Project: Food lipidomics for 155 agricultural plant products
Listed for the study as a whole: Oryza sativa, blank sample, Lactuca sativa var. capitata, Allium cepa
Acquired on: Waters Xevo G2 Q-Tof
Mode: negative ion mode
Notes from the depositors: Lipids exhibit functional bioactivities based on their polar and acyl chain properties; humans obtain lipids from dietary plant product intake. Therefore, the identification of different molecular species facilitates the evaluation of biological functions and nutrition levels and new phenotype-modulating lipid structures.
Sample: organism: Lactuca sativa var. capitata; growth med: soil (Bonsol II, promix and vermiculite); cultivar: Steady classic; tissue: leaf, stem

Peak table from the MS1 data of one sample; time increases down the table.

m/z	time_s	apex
713.347	74	4.2e2
738.357	74	5.8e2
341.059	74	3.3e2
106.045	74	2.0e2
206.976	74	3.6e2
197.810	74	3.0e2
773.331	75	3.2e2
221.841	75	2.5e2
143.867	75	2.9e2
293.210	75	3.1e2
775.328	76	2.0e2
162.842	76	6.4e2
774.331	76	1.7e2
180.925	76	3.1e2
711.337	76	5.5e2
109.041	77	5.5e2
713.345	77	4.1e2
206.973	77	2.7e2
739.367	77	2.1e2
723.373	77	2.8e2
677.366	77	2.8e2
137.010	77	1.6e2
676.367	78	5.6e2
168.890	78	1.9e2
144.882	78	1.8e2
142.883	78	1.6e2
136.866	78	2.0e2
676.359	79	4.5e2
210.951	79	4.5e2
141.869	79	4.0e2
711.344	79	3.2e2
132.865	79	2.9e2
144.885	80	4.3e2
168.885	80	3.5e2
189.861	80	2.9e2
134.869	80	2.3e2
180.923	80	3.8e2
168.890	80	3.3e2
723.357	80	1.8e2
137.012	80	1.6e2
676.366	81	3.4e2
187.863	81	5.8e2
320.720	81	2.4e2
187.861	81	6.8e2
671.454	81	3.2e2
106.040	81	2.1e2
711.333	82	3.5e2
195.813	82	3.0e2
182.923	82	2.4e2
221.840	82	3.7e2
562.307	82	3.0e2
174.960	83	2.7e2
341.050	83	2.2e2
195.815	83	1.9e2
206.971	83	2.4e2
253.001	83	1.8e2
132.870	83	3.0e2
507.278	83	2.4e2
194.082	83	1.5e2
178.979	84	1.6e2
197.809	84	3.6e2
322.708	84	2.9e2
257.820	84	1.7e2
142.882	85	2.9e2
134.860	85	5.5e2
199.805	85	2.5e2
475.270	85	1.7e2
189.866	85	4.6e2
219.845	85	3.9e2
132.868	85	2.0e2
109.041	86	5.9e2
144.884	86	2.6e2
695.462	86	2.5e2
221.844	86	2.5e2
693.459	86	1.8e2
481.259	87	3.2e2
180.930	87	2.1e2
671.464	87	3.2e2
214.881	87	1.8e2
195.812	87	2.6e2
106.043	87	2.1e2
189.860	87	3.0e2
320.721	87	2.9e2
671.474	87	2.0e2
187.862	88	4.5e2
385.041	88	1.7e2
583.279	88	2.0e2
322.713	89	3.3e2
205.938	89	1.9e2
598.335	89	4.4e2
210.953	89	2.7e2
178.980	89	2.3e2
515.316	90	4.4e2
485.280	90	1.6e2
109.042	90	3.8e2
613.247	91	4.3e2
141.867	91	4.0e2
253.099	91	3.6e2
180.926	91	3.4e2
612.283	91	3.3e2
299.002	91	3.1e2
552.279	92	5.5e2
578.301	92	3.1e2
839.487	92	2.2e2
182.920	94	4.0e2
723.385	94	4.0e2
278.223	94	3.4e2
132.868	94	2.1e2
174.955	94	2.2e2
669.458	94	1.9e2
665.185	94	1.6e2
143.866	95	3.1e2
601.320	95	2.4e2
183.016	95	1.8e2
598.328	95	5.5e2
210.951	95	5.3e2
603.202	95	4.8e2
597.337	95	3.9e2
602.320	95	3.3e2
134.866	95	3.2e2
253.000	95	2.3e2
142.883	95	1.6e2
1081.530	96	2.5e2
194.079	97	2.4e2
160.841	99	5.6e2
187.855	99	3.7e2
141.870	99	3.5e2
667.053	99	2.5e2
137.011	99	2.9e2
695.472	99	2.3e2
504.312	99	1.5e2
197.812	99	6.0e2
320.715	99	2.9e2
199.810	100	1.6e2
182.834	100	1.5e2
187.864	100	5.0e2
164.838	101	2.6e2
693.453	101	2.4e2
134.866	101	2.3e2
671.470	101	2.1e2
695.460	101	2.8e2
666.064	101	2.8e2
320.721	101	2.0e2
341.045	101	2.8e2
564.340	101	6.2e2
672.475	101	4.1e2
189.857	101	3.9e2
195.809	101	3.4e2
669.448	101	2.2e2
695.467	102	4.6e2
197.808	102	3.9e2
187.861	102	6.0e2
124.052	102	3.3e2
132.869	102	3.1e2
199.807	102	2.8e2
535.322	103	1.7e2
144.886	103	1.6e2
219.847	104	3.9e2
417.125	104	3.3e2
426.086	104	3.0e2
122.037	104	1.6e2
162.840	105	7.1e2
356.169	105	4.9e2
790.534	105	2.1e2
636.290	105	5.9e2
660.305	105	5.9e2
695.280	105	4.3e2
369.090	105	3.6e2
134.869	105	2.9e2
413.069	107	3.2e2
134.865	107	2.4e2
136.051	107	2.2e2
627.347	107	2.2e2
643.320	108	5.4e2
997.386	108	1.8e2
751.364	109	4.0e2
716.367	111	1.7e2
689.348	111	2.0e2
109.041	111	5.7e2
653.375	111	3.9e2
210.948	111	2.9e2
423.249	111	2.8e2
137.008	111	1.9e2
553.288	112	3.1e2
551.294	112	6.1e2
695.476	112	1.9e2
187.861	112	6.4e2
106.044	112	1.8e2
199.803	112	1.6e2
552.299	113	3.8e2
671.453	113	2.5e2
693.455	113	1.8e2
578.315	113	5.0e2
221.848	113	2.5e2
672.474	113	1.8e2
144.879	113	3.8e2
553.303	113	2.5e2
132.869	113	2.4e2
168.886	113	2.0e2
540.335	114	5.0e2
164.838	114	3.6e2
261.896	114	1.8e2
695.458	114	3.7e2
551.305	114	4.3e2
255.824	115	2.1e2
121.044	115	1.6e2
671.478	115	2.8e2
141.869	115	4.9e2
195.810	115	3.1e2
691.437	115	2.1e2
134.866	116	2.2e2
485.276	116	1.9e2
320.711	116	1.7e2
299.005	116	1.6e2
199.808	116	2.7e2
318.720	116	1.8e2
197.804	117	5.7e2
187.859	117	3.5e2
164.834	117	2.4e2
136.050	117	2.4e2
132.868	117	1.9e2
693.447	117	3.5e2
219.850	117	3.2e2
137.010	117	3.1e2
182.922	117	2.2e2
107.027	118	1.6e2
143.867	118	1.6e2
672.465	118	2.2e2
134.863	118	1.7e2
180.923	119	6.0e2
106.042	119	2.9e2
160.843	119	7.0e2
210.948	119	2.8e2
695.462	119	4.2e2
189.858	120	3.9e2
320.719	120	2.5e2
195.814	120	3.2e2
219.843	120	3.2e2
164.841	120	2.2e2
143.863	120	2.0e2
195.811	120	4.7e2
206.970	120	2.1e2
130.040	121	2.5e2
447.047	121	2.1e2
506.053	122	3.4e2
671.342	122	2.3e2
472.145	122	2.0e2
508.067	123	2.5e2
658.409	123	4.3e2
411.077	123	3.9e2
213.187	123	3.4e2
695.479	123	3.3e2
485.279	123	3.0e2
322.715	123	2.3e2
137.007	123	2.2e2
121.037	123	1.6e2
869.494	124	4.3e2
446.048	124	3.0e2
257.821	124	2.7e2
655.210	124	6.3e2
448.050	124	3.1e2
713.413	124	1.8e2
908.483	124	1.7e2
905.462	125	4.5e2
967.465	126	3.4e2
189.857	126	2.9e2
907.467	126	2.6e2
252.999	126	2.3e2
537.329	126	6.2e2
195.812	126	5.5e2
537.337	126	6.1e2
199.807	126	3.3e2
672.473	126	2.4e2
187.862	127	4.6e2
221.843	127	3.5e2
141.868	127	2.4e2
320.712	127	1.6e2
162.841	127	4.1e2
194.081	127	2.0e2
143.864	127	1.7e2
769.446	127	2.5e2
563.341	127	5.6e2
255.820	127	2.8e2
197.809	128	6.1e2
674.403	128	2.3e2
656.210	128	4.0e2
695.466	128	3.7e2
869.466	128	1.8e2
627.370	128	3.3e2
662.335	129	5.1e2
1058.677	129	4.3e2
673.247	129	2.3e2
693.468	129	2.0e2
197.804	129	2.1e2
144.882	129	2.1e2
671.465	130	4.4e2
656.390	130	3.1e2
495.299	130	2.9e2
760.298	130	2.8e2
756.302	130	2.4e2
627.355	131	3.1e2
182.842	131	2.0e2
602.353	131	2.1e2
676.391	132	1.5e2
693.453	132	3.3e2
675.374	132	1.9e2
772.438	132	1.5e2
401.091	133	4.1e2
182.923	133	2.5e2
134.863	133	2.0e2
669.453	133	1.9e2
751.425	133	2.9e2
162.841	133	6.3e2
627.363	134	2.2e2
221.837	134	2.2e2
748.464	135	5.1e2
195.809	135	3.7e2
143.865	135	2.4e2
210.949	135	1.9e2
160.844	135	5.5e2
631.385	135	2.8e2
865.482	135	2.2e2
144.883	135	1.7e2
187.859	135	3.7e2
478.131	135	1.8e2
322.719	135	1.8e2
697.472	135	1.5e2
197.807	136	6.0e2
741.439	136	3.4e2
693.450	136	2.9e2
123.054	136	2.1e2
399.268	136	1.8e2
189.858	136	3.5e2
669.439	136	2.5e2
219.846	137	4.8e2
141.868	137	3.9e2
160.840	137	3.9e2
301.235	137	3.4e2
425.095	138	4.7e2
460.062	138	4.6e2
144.879	138	2.0e2
109.042	138	5.3e2
130.040	138	1.7e2
629.382	139	1.8e2
162.842	140	5.3e2
806.402	140	3.9e2
708.434	140	2.7e2
767.458	141	1.9e2
132.866	141	1.7e2
1014.545	141	4.0e2
106.043	141	2.6e2
694.445	141	2.2e2
320.718	141	2.1e2
142.885	141	2.0e2
756.449	142	2.4e2
162.838	142	3.7e2
693.451	142	3.0e2
257.818	142	1.9e2
134.865	142	1.5e2
677.425	142	3.5e2
199.806	142	2.8e2
688.412	142	5.1e2
187.861	142	3.9e2
493.288	142	2.4e2
663.414	142	2.4e2
164.840	142	2.2e2
195.812	143	4.3e2
255.822	143	2.0e2
767.433	143	1.8e2
774.451	143	6.0e2
799.486	143	3.6e2
871.525	143	2.1e2
197.808	143	7.0e2
607.402	144	3.8e2
851.444	144	2.2e2
695.464	144	5.9e2
677.407	144	1.7e2
753.430	144	5.1e2
669.453	144	2.7e2
134.867	144	2.5e2
799.503	144	2.3e2
662.397	144	2.3e2
127.050	144	1.7e2
607.393	145	4.7e2
774.464	145	3.6e2
199.804	145	3.3e2
106.041	145	2.4e2
853.480	145	5.0e2
141.866	145	2.5e2
180.924	146	4.6e2
671.459	146	5.3e2
816.468	146	3.3e2
663.421	146	2.4e2
180.839	146	6.8e2
662.408	146	3.0e2
851.450	146	2.4e2
724.464	146	2.1e2
221.844	146	2.4e2
195.813	147	4.0e2
142.880	147	2.8e2
